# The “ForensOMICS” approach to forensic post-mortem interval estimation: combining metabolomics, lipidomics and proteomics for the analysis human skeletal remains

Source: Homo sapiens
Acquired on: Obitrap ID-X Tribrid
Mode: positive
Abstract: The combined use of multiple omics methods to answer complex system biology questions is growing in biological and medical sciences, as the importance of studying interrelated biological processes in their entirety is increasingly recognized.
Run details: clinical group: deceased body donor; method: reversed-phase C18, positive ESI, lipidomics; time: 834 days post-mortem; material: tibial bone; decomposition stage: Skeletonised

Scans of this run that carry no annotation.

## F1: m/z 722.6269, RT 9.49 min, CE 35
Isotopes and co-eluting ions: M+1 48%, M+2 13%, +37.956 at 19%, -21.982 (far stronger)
89.0600:1
135.1176:1
188.0010:1
240.9133:1
326.1187:1
340.2849:1
369.3551:1
607.3931:1
677.5913:1
722.6326:100

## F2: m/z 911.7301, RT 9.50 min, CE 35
95.0853:6
97.0886:4
109.9515:5
150.0773:5
206.2558:7
221.8165:7
259.3201:8
335.2618:7
532.7053:8
563.3541:7
589.1567:8
605.9365:9
771.3324:7
911.7266:100

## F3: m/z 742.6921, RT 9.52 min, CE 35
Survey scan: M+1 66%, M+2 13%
109.1009:51
113.0596:44
212.9898:47
214.2707:43
311.2945:69
369.3526:78
387.3475:93
430.3845:52
468.3758:99
469.3801:100
471.2491:58
525.5447:59
579.5334:71
655.2878:52

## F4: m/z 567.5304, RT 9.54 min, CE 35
81.0697:46
85.1013:39
89.0595:71
97.1012:40
109.1011:35
129.1591:26
247.2425:28
265.2528:100
285.2793:35
312.7431:27
499.7100:31
531.5099:32
551.9594:29

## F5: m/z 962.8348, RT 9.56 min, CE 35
128.9096:41
201.8131:47
210.0741:47
232.0055:45
306.7648:48
329.3698:50
488.7073:58
497.4768:52
525.1722:53
531.8556:54
594.3895:54
603.5339:80
794.6315:55
962.8289:100

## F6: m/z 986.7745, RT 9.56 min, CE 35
170.0057:71
187.9597:73
198.7697:66
241.8943:81
269.1832:76
285.8402:90
351.8170:88
433.8583:83
503.5697:96
557.8377:100

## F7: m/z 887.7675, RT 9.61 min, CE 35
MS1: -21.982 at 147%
104.0397:39
111.9846:39
113.0836:46
280.9064:60
588.5040:76
604.4713:94
607.5156:94
826.7068:100

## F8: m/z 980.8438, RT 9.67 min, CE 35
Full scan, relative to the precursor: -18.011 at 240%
107.1277:28
142.1236:27
169.0781:33
234.2021:41
237.0163:40
289.9559:36
306.6865:35
386.6896:39
720.7218:100
775.6365:44
781.1210:47
808.7664:41

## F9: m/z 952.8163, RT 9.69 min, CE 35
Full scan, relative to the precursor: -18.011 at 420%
133.0858:100
143.0469:65
217.2326:74
258.1844:73
281.0448:76
323.2094:75
326.3886:87
344.8351:76
345.8853:82
446.4073:80
606.5532:85
607.5574:96
700.7682:84
838.6836:93

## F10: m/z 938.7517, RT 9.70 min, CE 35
95.0854:6
109.1011:7
177.7949:8
190.9215:8
213.8687:8
228.2684:9
435.3180:9
465.3566:16
558.1709:9
601.4552:10
656.4954:13
728.0345:10
935.0041:10
938.7489:100

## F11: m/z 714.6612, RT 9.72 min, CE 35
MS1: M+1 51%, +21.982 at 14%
81.0705:4
95.0863:5
264.2710:12
265.2552:4
278.2867:9
282.2817:19
296.2975:19
300.2926:6
310.3135:5
314.3083:5
660.6352:11
678.6458:25
696.6566:100
714.6678:21

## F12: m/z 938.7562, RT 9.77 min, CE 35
103.8734:6
111.1499:6
127.9479:6
131.8666:7
149.1518:8
151.9008:7
180.1900:8
182.1068:8
184.8834:9
194.8589:9
267.3109:10
403.0708:10
613.4797:13
938.7499:100

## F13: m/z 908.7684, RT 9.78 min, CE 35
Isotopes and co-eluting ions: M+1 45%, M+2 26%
95.0855:1
98.9841:1
100.9726:1
100.9767:2
133.0859:1
176.1281:9
194.1387:25
256.0945:11
274.1051:14
577.5184:2
589.4803:1
591.4979:2
617.5128:3
908.7681:100

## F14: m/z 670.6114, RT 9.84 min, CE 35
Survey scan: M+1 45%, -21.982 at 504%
588.5490:1
670.6108:100

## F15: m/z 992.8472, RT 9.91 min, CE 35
133.0858:100
177.1122:52
224.2265:23
341.3423:39
373.0094:24
384.1038:24
493.3904:76
533.4192:53
603.5359:54
615.4995:35
842.3868:24
910.6252:26
975.7166:34
992.8463:40

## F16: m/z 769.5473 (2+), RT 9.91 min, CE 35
133.0857:69
173.4588:87
177.1119:33
221.1382:23
243.1532:8
265.1642:8
341.3419:8
353.2163:10
441.2826:29
677.5322:100
678.5328:10
761.0316:12
960.5886:7
1168.8512:7

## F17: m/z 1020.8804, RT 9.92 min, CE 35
107.0858:33
126.1522:25
203.9421:41
224.0662:41
252.1182:37
422.0993:43
493.3898:100
603.5277:47
661.6373:43

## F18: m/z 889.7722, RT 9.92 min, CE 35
93.8993:48
107.9299:52
130.0640:66
131.0229:72
161.1522:67
184.1691:75
238.2585:77
402.6913:93
419.5107:92
574.4874:100
583.2618:83
647.5267:94
727.7005:98
854.7261:99

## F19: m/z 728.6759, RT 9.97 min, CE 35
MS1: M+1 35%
83.0860:4
95.0861:5
97.1017:5
111.1175:3
280.3020:5
292.3021:23
293.2863:7
310.3129:41
328.3235:11
662.6500:3
674.6502:11
692.6612:25
710.6717:100
728.6824:24

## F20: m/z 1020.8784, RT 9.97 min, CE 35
198.0541:52
226.8502:54
232.9927:56
333.8297:55
334.6844:65
373.6699:80
405.9713:51
533.4195:100
615.5025:92
652.6313:60
662.6700:61
773.6233:86
975.7894:60
1010.5818:71

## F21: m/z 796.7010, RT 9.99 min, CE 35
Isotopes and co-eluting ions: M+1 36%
133.0858:82
226.2335:79
227.2009:85
336.9731:81
347.7989:84
354.1529:87
387.3730:94
391.9056:82
466.7682:95
515.5318:88
525.0033:80
671.6080:94
718.0223:84
731.1656:100

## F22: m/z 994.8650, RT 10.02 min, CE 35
286.9846:20
298.9707:25
373.3714:24
467.3737:24
491.3726:26
493.3893:46
494.3926:37
533.4200:55
577.5192:100
589.4844:51
598.1089:21
615.4978:59
747.6091:39
994.8506:38

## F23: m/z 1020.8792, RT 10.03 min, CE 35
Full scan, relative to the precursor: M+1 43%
103.9325:17
104.0995:18
121.9162:25
143.8719:29
150.9050:27
170.9506:27
289.9157:34
297.2957:37
493.3881:88
533.4208:41
592.6496:36
603.5359:100
615.4988:88
1020.8832:45

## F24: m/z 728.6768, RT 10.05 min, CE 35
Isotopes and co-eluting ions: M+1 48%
95.0861:3
280.3021:3
282.3181:2
292.3020:18
293.2861:4
310.3128:34
328.3234:8
424.3828:2
442.3936:3
662.6500:3
674.6494:11
692.6606:22
710.6713:100
728.6821:21

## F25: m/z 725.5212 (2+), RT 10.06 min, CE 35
133.0856:100
147.3451:18
147.3548:37
147.3657:31
147.3739:15
173.0805:19
173.4628:81
177.1118:46
221.1389:19
243.1512:17
265.1650:14
341.3426:15
369.3524:84
718.0088:22

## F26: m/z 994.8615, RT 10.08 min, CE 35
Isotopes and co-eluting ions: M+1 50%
133.0860:33
466.1635:41
467.3762:40
481.7811:40
483.0156:39
486.5059:36
493.3883:56
494.3948:65
533.4199:39
577.5205:100
605.1441:40
615.4964:49
747.6157:45
853.4788:38

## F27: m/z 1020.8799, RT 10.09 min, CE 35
120.9929:27
133.0664:36
178.0023:39
493.3911:97
536.2210:47
575.4594:48
602.1217:47
603.5346:100
615.4978:79
773.6296:62

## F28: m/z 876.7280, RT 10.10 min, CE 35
133.0857:100
135.9784:19
137.1500:18
207.2445:24
210.0797:24
221.1383:27
277.2155:35
378.1720:22
489.0192:26
577.5193:60
603.5381:29
633.2679:24
691.5336:29
714.8190:24

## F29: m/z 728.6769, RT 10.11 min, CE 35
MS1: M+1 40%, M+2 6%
89.0602:3
95.0860:4
109.1015:2
280.3018:5
282.2803:2
292.3022:17
293.2862:6
310.3128:34
328.3236:9
442.3951:3
674.6501:11
692.6610:25
710.6713:100
728.6806:21

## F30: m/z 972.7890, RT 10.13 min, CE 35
178.1177:6
181.8268:6
182.8060:6
195.1493:6
261.1954:6
291.0588:7
348.9809:9
392.2395:7
395.2783:10
522.1662:7
588.3315:8
716.5516:11
972.7914:100

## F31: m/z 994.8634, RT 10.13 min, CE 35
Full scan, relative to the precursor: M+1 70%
160.2067:30
187.1480:37
282.8978:38
402.2379:40
435.2202:39
493.3884:86
533.4177:49
541.8450:42
577.5180:80
615.4989:57
699.3170:36
747.6097:51
902.7062:100

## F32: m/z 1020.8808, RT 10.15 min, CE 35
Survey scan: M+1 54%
140.1735:50
192.8077:59
197.1437:58
270.8719:58
328.9362:55
367.8085:71
428.7734:75
493.3875:71
542.1920:60
596.2292:61
603.5369:100
615.4987:85
865.5493:83
873.5440:68

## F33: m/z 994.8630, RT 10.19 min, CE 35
100.9832:46
103.0712:42
109.1010:55
122.1297:47
220.9425:75
233.7733:65
260.2386:63
467.8276:80
535.4304:69
577.4096:100
617.4052:84
633.2783:84

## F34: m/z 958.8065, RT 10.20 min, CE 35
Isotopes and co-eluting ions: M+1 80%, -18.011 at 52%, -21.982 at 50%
184.0802:8
206.9564:9
207.2328:8
219.1391:9
237.0445:10
265.8799:10
293.2112:25
333.0621:10
603.5336:12
631.4928:63
675.5591:13
676.5598:20
887.7940:12
958.8134:100

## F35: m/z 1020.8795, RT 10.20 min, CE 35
135.9158:53
136.1030:54
172.0238:63
273.1059:78
321.1577:74
334.2284:87
399.4651:71
556.3277:80
574.6095:86
884.5272:79
912.1399:100

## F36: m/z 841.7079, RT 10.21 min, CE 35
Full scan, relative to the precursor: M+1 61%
130.0649:45
340.3001:100

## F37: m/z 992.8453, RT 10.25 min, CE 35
133.0857:100
157.2053:24
167.7955:20
177.1123:39
203.0665:27
216.7899:21
300.8021:23
376.2626:26
384.7469:25
388.7594:25
579.7968:26
803.9144:29
975.7170:41
989.3317:27

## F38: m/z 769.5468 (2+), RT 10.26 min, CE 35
133.0857:100
173.4550:27
173.4643:83
177.1119:56
199.1254:12
221.1384:26
341.3424:16
353.2164:16
385.3690:13
635.3962:14
769.5436:16
1004.6184:13
1124.8188:16
1217.3363:12

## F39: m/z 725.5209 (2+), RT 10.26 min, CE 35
133.0857:100
147.3532:17
147.3625:30
173.4634:55
175.0963:16
177.1120:63
199.1250:22
221.1383:28
268.2624:18
369.3524:23
658.6118:47
708.6840:55
717.5027:17
961.5958:17

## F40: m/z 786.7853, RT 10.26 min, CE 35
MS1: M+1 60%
105.0696:6
682.7226:3
786.7847:100

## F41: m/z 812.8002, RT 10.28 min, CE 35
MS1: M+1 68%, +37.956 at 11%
105.0696:6
511.4007:1
706.7224:1
708.7377:4
812.8006:100

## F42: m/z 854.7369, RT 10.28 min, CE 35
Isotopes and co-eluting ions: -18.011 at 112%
95.0853:28
108.8830:16
109.1345:17
135.1157:18
141.8445:20
148.0917:19
153.9041:22
269.8478:25
465.5265:28
582.2918:36
854.7288:100

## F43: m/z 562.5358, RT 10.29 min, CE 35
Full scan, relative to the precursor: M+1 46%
89.0595:1
133.0857:1
177.1123:1
221.1380:1
348.1325:1
396.9308:1
562.5345:100

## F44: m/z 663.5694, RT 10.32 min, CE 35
81.0696:5
98.9840:4
262.2523:14
263.2562:10
327.0778:33
369.3530:5
383.1412:33
383.3314:36
439.2035:54
495.2663:100
551.3279:49
607.3906:60
645.6379:10
663.5608:5

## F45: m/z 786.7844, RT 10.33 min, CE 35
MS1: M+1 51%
105.0696:6
249.2861:1
287.1537:1
311.2943:1
358.1100:1
369.3525:2
429.0880:1
520.9504:1
682.7222:4
786.7850:100

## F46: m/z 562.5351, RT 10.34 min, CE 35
73.0282:1
87.0439:1
89.0595:1
133.0856:1
221.1377:1
263.1667:1
264.0555:1
562.5344:100

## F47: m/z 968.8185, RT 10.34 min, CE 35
133.0860:87
147.9834:68
152.8402:85
153.8579:82
176.9744:79
183.0689:82
370.4249:83
488.9051:100
567.9974:95

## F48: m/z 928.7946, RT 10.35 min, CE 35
119.1469:27
135.8577:37
170.1656:37
202.1025:35
227.1997:57
242.9844:38
440.7856:44
476.4006:46
477.9378:42
649.8964:54
668.7045:51
910.6603:100

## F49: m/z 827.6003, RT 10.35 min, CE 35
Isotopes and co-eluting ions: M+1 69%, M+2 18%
91.9539:1
91.9577:2
95.0852:1
399.3264:2
401.2884:1
431.2971:1
799.5955:2
827.5995:100

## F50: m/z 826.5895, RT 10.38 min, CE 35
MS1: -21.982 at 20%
367.3002:2
397.3109:1
400.2766:1
432.3027:1
441.2821:1
442.2858:1
797.5853:1
798.5934:45
808.5786:1
826.5882:100

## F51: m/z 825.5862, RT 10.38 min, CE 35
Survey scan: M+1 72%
95.0854:1
367.3001:2
397.3106:1
431.2987:3
441.2823:2
797.5903:48
807.5750:1
825.5847:100

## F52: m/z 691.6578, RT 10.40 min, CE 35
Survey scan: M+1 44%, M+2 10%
173.4602:2
691.6574:100

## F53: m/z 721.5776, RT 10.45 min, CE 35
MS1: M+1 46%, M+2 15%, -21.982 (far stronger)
264.2705:5
292.3024:1
347.2956:1
397.2784:36
658.6546:3
721.5836:100

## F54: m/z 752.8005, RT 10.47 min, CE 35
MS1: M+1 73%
227.2002:1
682.7219:14
752.8000:100

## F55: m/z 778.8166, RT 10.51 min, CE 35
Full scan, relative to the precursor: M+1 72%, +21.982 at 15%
89.0593:1
133.0854:1
708.7376:13
778.8153:100

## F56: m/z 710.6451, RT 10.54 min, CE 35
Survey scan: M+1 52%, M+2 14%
81.0703:2
95.0860:3
109.1018:4
135.1176:6
147.1177:8
149.1335:4
161.1335:8
175.1491:3
215.1805:3
243.2124:4
259.2437:3
367.3394:4
369.3139:3
369.3550:100

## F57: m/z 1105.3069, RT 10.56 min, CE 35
114.8377:44
152.9620:41
207.0136:43
258.9598:52
285.8322:50
355.6803:55
441.2980:59
531.8759:63
599.6078:65
677.4974:59
687.5694:100
1058.6003:63

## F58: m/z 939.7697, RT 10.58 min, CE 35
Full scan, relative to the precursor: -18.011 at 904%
175.9126:8
339.3174:9
369.3395:8
390.4451:8
391.3498:9
439.8509:9
454.1204:8
474.3570:9
480.8131:9
657.5117:8
688.3610:9
697.3866:9
773.1758:10
939.7577:100

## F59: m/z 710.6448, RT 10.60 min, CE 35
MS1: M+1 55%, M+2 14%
81.0703:4
95.0861:4
109.1018:5
133.1020:3
135.1177:7
147.1177:10
149.1333:4
161.1336:9
175.1493:4
243.2122:4
367.3400:3
369.3552:100
370.3587:8
371.3611:4

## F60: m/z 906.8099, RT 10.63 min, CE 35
95.0854:36
140.0746:39
161.9594:44
259.1221:48
605.4785:65
607.4941:63
633.5049:100
786.2313:54
